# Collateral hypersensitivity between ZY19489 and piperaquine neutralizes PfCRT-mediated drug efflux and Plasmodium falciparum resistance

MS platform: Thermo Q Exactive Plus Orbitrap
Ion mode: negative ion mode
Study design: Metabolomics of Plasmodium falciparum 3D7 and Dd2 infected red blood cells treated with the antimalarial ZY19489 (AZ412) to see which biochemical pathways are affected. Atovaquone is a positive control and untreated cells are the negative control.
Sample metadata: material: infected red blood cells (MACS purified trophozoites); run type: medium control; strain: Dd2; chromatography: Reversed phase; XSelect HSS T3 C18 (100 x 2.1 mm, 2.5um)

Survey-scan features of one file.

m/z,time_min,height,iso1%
483.309,21.22,6.9e4,-
488.327,21.23,8.6e4,-
308.224,21.23,7.6e4,-
550.460,21.23,6.7e4,-
368.248,21.24,1.1e5,-
270.208,21.25,4.4e5,15
517.365,21.25,2.1e5,30
406.237,21.25,1.6e5,25
376.263,21.26,3.1e5,23
262.182,21.26,1.8e5,-
370.261,21.26,1.7e5,-
430.282,21.26,1.4e5,30
454.355,21.26,1.1e5,-
459.337,21.26,7.7e4,-
476.260,21.26,7.4e4,-
385.228,21.26,6.4e4,-
483.381,21.27,2.1e5,29
429.370,21.27,1.6e5,24
374.235,21.28,1.6e5,31
411.324,21.28,1.5e5,24
469.285,21.28,8.4e4,-
257.213,21.28,8.1e4,-
475.331,21.29,2.5e5,27
492.407,21.29,2.4e5,-
512.444,21.29,2.2e5,31
417.298,21.29,7.5e4,-
433.308,21.30,5.5e5,24
440.258,21.30,5.3e5,23
499.376,21.30,3.2e5,26
323.190,21.30,1.3e5,-
531.446,21.30,1.2e5,39
467.277,21.30,9.9e4,-
297.255,21.30,7.5e4,-
386.271,21.30,7.0e4,-
427.355,21.31,1.7e5,-
344.281,21.31,1.1e5,-
389.295,21.31,8.8e4,-
402.287,21.31,6.6e4,-
413.339,21.32,3.0e5,29
382.261,21.32,1.6e5,26
